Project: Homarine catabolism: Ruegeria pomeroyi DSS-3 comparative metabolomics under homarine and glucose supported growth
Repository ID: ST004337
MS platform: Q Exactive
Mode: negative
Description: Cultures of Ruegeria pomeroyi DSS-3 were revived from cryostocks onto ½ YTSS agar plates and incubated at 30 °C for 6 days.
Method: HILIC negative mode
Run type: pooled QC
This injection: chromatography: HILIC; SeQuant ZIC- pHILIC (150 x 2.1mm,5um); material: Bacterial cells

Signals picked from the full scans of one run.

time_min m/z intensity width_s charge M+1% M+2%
7.42 79.956 6.0e4 19 - - -
7.42 292.104 4.0e4 7 - - -
7.44 151.062 3.5e5 14 - - -
7.44 80.964 2.8e5 23 - - -
7.44 162.041 2.7e5 10 - - -
7.47 129.001 3.7e4 15 - - -
7.50 131.083 2.2e5 13 - - -
7.50 61.001 2.2e5 18 - - -
7.50 325.028 7.8e4 11 - - -
7.50 105.935 4.0e4 8 - - -
7.50 366.035 3.6e4 16 - - -
7.52 116.024 8.3e4 14 - - -
7.52 172.062 8.3e4 10 - - -
7.52 201.077 5.3e4 8 - - -
7.52 281.249 5.0e4 16 - - -
7.52 248.080 4.2e4 12 - - -
7.52 242.104 3.7e4 8 - - -
7.53 146.045 6.4e4 12 - - -
7.53 61.005 5.5e4 12 - - -
7.53 61.026 3.6e4 10 - - -
7.53 286.912 3.6e4 17 - - -
7.55 137.986 4.5e4 21 - - -
7.55 336.899 4.4e4 19 - - -
7.55 61.004 3.6e4 4 - - -
7.56 170.996 9.5e4 24 - - -
7.56 272.883 4.6e4 21 - - -
7.58 92.024 3.9e5 6 - - -
7.58 148.051 3.1e5 8 - - -
7.58 120.056 3.0e5 12 - - -
7.58 136.051 2.8e5 8 - - -
7.58 150.066 2.7e5 7 - - -
7.58 163.062 2.7e5 7 - - -
7.58 134.035 2.5e5 12 - - -
7.58 86.024 2.4e5 40 - - -
7.58 107.024 2.0e5 7 - - -
7.58 138.066 1.8e5 7 - - -
7.58 122.035 1.8e5 8 - - -
7.58 147.067 1.7e5 8 - - -
7.58 124.050 1.6e5 12 - - -
7.58 175.062 1.5e5 7 - - -
7.58 98.024 1.4e5 75 - - -
7.58 93.008 1.3e5 7 - - -
7.58 108.055 1.3e5 12 - - -
7.58 67.029 1.0e5 19 - - -
7.58 162.078 9.9e4 22 - - -
7.58 121.040 9.7e4 8 - - -
7.58 173.082 9.1e4 12 - - -
7.58 161.082 8.8e4 7 - - -
7.58 76.987 8.6e4 9 - - -
7.58 233.924 8.3e4 19 - - -
7.58 123.019 6.8e4 9 - - -
7.58 200.094 6.7e4 22 - - -
7.58 94.003 6.2e4 7 - - -
7.58 161.046 5.9e4 9 - - -
7.58 165.077 5.6e4 18 - - -
7.58 120.019 5.5e4 7 - - -
7.58 160.051 5.1e4 10 - - -
7.58 191.093 4.0e4 8 - - -
7.61 157.011 4.0e4 17 - - -
7.63 173.957 3.1e5 62 - - -
7.63 194.939 1.6e5 101 - - -
7.63 313.931 9.6e4 26 - - -
7.63 336.327 6.2e4 8 - - -
7.63 208.934 6.2e4 17 - - -
7.63 119.060 5.1e4 12 - - -
7.63 88.987 5.0e4 29 - - -
7.63 158.046 4.8e4 7 - - -
7.63 311.901 4.5e4 19 - - -
7.63 156.056 3.9e4 9 - - -
7.64 95.975 8.5e4 28 - - -
7.64 178.996 5.5e4 16 - - -
7.66 61.017 1.3e5 6 - - -
7.66 370.869 4.3e4 22 - - -
7.67 310.902 2.0e5 23 - - -
7.67 155.946 1.1e5 22 - - -
7.67 234.921 5.9e4 21 - - -
7.67 366.035 3.5e4 6 - - -
7.69 78.918 3.5e5 3 - - -
7.69 174.954 2.0e5 61 - - -
7.69 164.034 7.3e4 49 - - -
7.69 156.943 7.2e4 23 - - -
7.70 292.891 1.4e5 23 - - -
7.70 174.961 6.9e4 17 - - -
7.70 258.921 4.1e4 16 - - -
7.73 122.084 6.1e4 16 - - -
7.73 332.884 4.0e4 29 - - -
7.75 131.035 2.2e5 11 - - -
7.75 94.029 5.6e4 17 - - -
7.75 185.082 4.2e4 12 - - -
7.75 135.055 3.9e4 8 - - -
7.77 122.035 1.9e5 7 - - -
7.77 102.055 1.4e5 178 - - -
7.77 135.067 1.3e5 5 - - -
7.77 189.077 1.2e5 23 - - -
7.77 177.077 1.1e5 5 - - -
7.77 149.046 9.6e4 19 - - -
7.77 72.992 8.6e4 6 - - -
7.77 90.970 8.4e4 11 - - -
7.77 87.008 7.9e4 22 - - -
7.77 161.046 5.9e4 7 - - -
7.77 110.024 5.7e4 16 - - -
7.77 216.089 5.5e4 22 - - -
7.77 103.039 3.9e4 16 - - -
7.78 184.085 6.7e4 14 - - -
7.78 117.091 4.1e4 46 - - -
7.78 115.002 4.0e4 33 - - -
7.80 133.040 5.8e4 6 - - -
7.80 160.062 5.3e4 7 - - -
7.80 133.059 4.9e4 9 - - -
7.80 61.009 4.3e4 8 - - -
7.80 191.093 3.7e4 7 - - -
7.81 408.839 9.1e4 6 - - -
7.83 410.836 1.1e5 5 - - -
7.83 331.861 6.7e4 14 - - -
7.84 130.040 2.2e5 12 - - -
7.84 118.040 2.0e5 24 - - -
7.84 187.062 6.0e4 7 - - -
7.84 160.051 5.6e4 7 - - -
7.84 89.013 4.8e4 22 - - -
7.84 119.060 4.7e4 5 - - -
7.84 334.856 4.4e4 8 - - -
7.89 267.074 1.3e5 16 - - -
7.92 304.680 1.0e5 38 - - -
7.92 61.027 5.7e4 25 - - -
7.92 61.010 4.4e4 11 - - -
7.92 123.958 4.2e4 14 - - -
7.94 136.051 3.1e5 9 - - -
7.94 123.055 3.0e5 4 - - -
7.94 65.997 2.8e5 8 - - -
7.94 110.035 2.7e5 8 - - -
7.94 107.043 2.7e5 14 - - -
7.94 124.051 2.2e5 8 - - -
7.94 138.066 2.2e5 7 - - -
7.94 111.055 2.1e5 8 - - -
7.94 99.019 2.0e5 8 - - -
7.94 107.024 1.9e5 20 - - -
7.94 95.024 1.8e5 9 - - -
7.94 125.034 1.7e5 7 - - -
7.94 69.008 1.6e5 7 - - -
7.94 76.987 1.5e5 5 - - -
7.94 162.066 1.4e5 34 - - -
7.94 96.055 1.3e5 25 - - -
7.94 97.039 1.2e5 12 - - -
7.94 67.029 9.9e4 9 - - -
7.94 123.019 7.0e4 12 - - -
7.94 150.030 6.4e4 9 - - -
7.94 161.046 6.0e4 6 - - -
7.94 140.045 5.9e4 14 - - -
7.95 356.875 2.9e5 24 - - -
7.95 299.685 1.1e5 35 - - -
7.95 61.036 9.9e4 14 - - -
7.95 290.007 4.6e4 11 - - -
7.97 114.018 1.2e5 25 - - -
7.97 61.014 6.9e4 30 - - -
7.97 63.999 6.1e4 102 - - -
7.97 61.026 5.0e4 24 - - -
7.97 165.019 4.8e4 8 - - -
7.97 307.677 4.6e4 14 - - -
7.99 218.896 3.0e5 19 - - -
7.99 105.045 2.8e5 9 - - -
7.99 66.008 2.7e5 8 - - -
7.99 186.078 1.6e5 26 - - -
7.99 214.080 1.6e5 23 - - -
7.99 360.871 1.2e5 21 - - -
7.99 108.055 1.2e5 9 - - -
7.99 173.082 9.3e4 10 - - -
7.99 121.040 7.1e4 11 - - -
7.99 206.101 4.9e4 15 - - -
8.00 180.826 2.8e5 33 - - -
8.00 184.822 2.2e5 35 - - -
8.02 180.841 2.3e5 19 - - -
8.02 306.678 7.2e4 40 - - -
8.02 82.048 4.7e4 5 - - -
8.04 374.868 9.1e4 17 - - -
8.04 286.731 4.7e4 8 - - -
8.05 178.843 2.3e5 19 - - -
8.05 220.894 1.6e5 18 - - -
8.05 216.898 1.3e5 24 - - -
8.05 162.840 6.7e4 11 - - -
8.07 358.873 3.3e5 23 - - -
8.07 61.001 2.8e5 66 - - -
8.07 174.906 1.4e5 25 - - -
8.07 376.866 9.1e4 16 - - -
8.07 226.840 6.4e4 35 - - -
8.08 176.904 1.5e5 26 - - -
8.08 160.842 1.3e5 19 - - -
8.08 169.849 1.0e5 31 - - -
8.10 65.013 2.6e5 15 - - -
8.10 253.884 2.1e5 38 - - -
8.10 65.997 1.8e5 19 - - -
8.10 354.877 1.1e5 23 - - -
8.10 141.000 8.0e4 22 - - -
8.10 123.957 3.5e4 6 - - -
8.11 158.844 6.9e4 16 - - -
8.11 167.851 6.8e4 47 - - -
8.11 117.018 5.9e4 12 - - -
8.11 307.677 4.5e4 14 - - -
8.13 255.881 2.3e5 36 - - -
8.13 214.081 1.3e5 8 - - -
8.13 61.036 1.3e5 41 - - -
